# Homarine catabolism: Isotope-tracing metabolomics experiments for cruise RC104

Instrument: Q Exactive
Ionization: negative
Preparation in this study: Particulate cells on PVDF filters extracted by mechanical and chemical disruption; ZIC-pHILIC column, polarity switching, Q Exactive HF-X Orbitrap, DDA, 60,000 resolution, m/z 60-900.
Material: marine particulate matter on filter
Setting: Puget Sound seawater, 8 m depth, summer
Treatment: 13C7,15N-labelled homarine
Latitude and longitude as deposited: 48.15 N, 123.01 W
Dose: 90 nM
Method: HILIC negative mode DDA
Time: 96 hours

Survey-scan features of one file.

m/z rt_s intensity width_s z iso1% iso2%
289.0694 639 2.4e6 18 1 10 32
217.0478 641 1.9e5 22 - - -
135.0287 642 4.1e5 51 - - -
248.0513 645 2.1e5 65 1 12 39
61.9870 646 7.9e6 24 - - -
195.9754 646 1.8e5 24 - - -
87.9713 647 4.0e5 21 - - -
193.9783 647 1.3e5 21 - - -
94.9238 648 4.8e5 53 - - -
142.9718 648 4.2e5 24 - - -
123.9481 648 1.8e5 22 - - -
70.9448 649 2.1e6 48 - - -
72.9418 649 1.7e6 50 - - -
92.9267 649 6.9e5 70 - - -
125.9451 649 1.5e5 26 - - -
140.9747 650 4.4e5 23 - - -
74.9389 650 3.6e5 30 - - -
89.9683 650 2.7e5 30 - - -
144.9688 650 1.3e5 25 - - -
117.0181 652 1.5e5 60 - - -
131.8888 654 9.3e5 32 - - -
61.9870 658 9.0e6 46 - - -
167.0122 659 5.3e5 51 1 4 -
146.8656 659 4.0e5 63 - - -
144.8686 660 4.2e5 59 - - -
286.1061 665 2.0e5 15 1 11 34
148.8627 668 1.3e5 20 - - -
245.0428 669 1.6e6 38 - - -
98.9727 669 1.2e5 34 - - -
111.9255 670 2.7e5 69 - - -
80.9155 673 1.2e5 67 - - -
148.8627 676 1.3e5 19 - - -
216.0355 678 1.2e5 33 - - -
114.9190 679 2.6e5 69 - - -
113.9226 679 1.6e5 70 - - -
110.9247 680 2.1e6 72 - - -
128.8993 680 2.6e5 56 - - -
158.9079 680 1.4e5 48 - - -
88.0027 681 1.8e5 67 - - -
61.0007 682 1.2e5 30 - - -
155.9100 683 1.7e6 101 1 12 -
215.0322 683 1.7e6 35 - - -
134.8824 683 6.5e5 52 - - -
126.9024 683 4.0e5 57 - - -
130.8880 686 1.1e7 77 1 11 40
128.8909 686 9.7e6 78 1 13 -
217.0292 686 5.4e5 34 - - -
292.0721 686 3.7e5 13 1 10 32
97.9718 686 1.7e5 61 - - -
206.8453 686 1.3e5 17 1 21 56
112.9219 687 1.7e6 70 - - -
157.9072 687 1.3e6 100 - - -
242.0795 687 2.0e5 13 - - -
222.8143 687 1.3e5 14 - - -
159.9044 688 2.8e5 101 1 11 -
224.8115 688 2.7e5 10 1 20 75
188.8790 688 1.4e5 27 - - -
96.9685 690 1.6e7 75 - - -
98.9655 690 6.2e6 75 - - -
168.9156 690 1.3e5 32 - - -
160.8410 691 2.0e6 8 - - -
162.8381 691 2.0e6 8 1 3 28
158.8457 691 1.3e5 7 - - -
92.9586 692 1.1e6 32 1 10 30
108.9362 692 2.5e5 30 - - -
167.8358 693 1.3e5 40 - - -
197.8072 694 6.1e5 10 - - -
195.8101 694 4.7e5 8 - - -
132.8667 694 3.3e5 91 - - -
199.8043 694 2.8e5 8 - - -
170.8323 694 2.1e5 9 - - -
134.8636 694 1.8e5 115 - - -
150.9494 694 1.6e5 13 - - -
168.8353 694 1.4e5 7 - - -
124.0062 698 2.5e6 10 1 2 4
74.9925 700 2.5e6 173 1 13 16
128.0313 700 1.4e5 9 - - -
115.0024 700 1.3e5 53 - - -
133.9839 702 1.9e5 168 - - -
134.9807 703 2.3e5 167 1 12 -
132.9831 705 8.6e5 167 - - -
145.0608 706 3.0e5 18 - - -
165.0184 706 1.4e5 43 - - -
190.9741 719 1.7e5 41 - - -
341.1086 721 1.3e5 17 1 15 -
94.9793 722 1.7e6 175 - - -
214.0807 727 1.2e5 16 - - -
83.0237 733 3.8e5 11 - - -
214.0479 734 6.4e5 18 - - -
75.9933 737 3.1e5 58 - - -
120.0554 737 1.2e5 14 - - -
122.0347 737 1.2e5 12 - - -
146.0447 738 5.6e6 24 1 6 2
102.0547 738 6.3e5 24 1 5 -
128.0341 738 5.3e5 24 1 6 -
186.0250 738 4.4e5 24 1 7 17
214.0802 740 1.3e5 10 1 15 -
317.0544 745 2.8e6 20 1 10 4
214.0807 745 1.3e5 12 - - -
61.0004 745 1.2e5 10 - - -
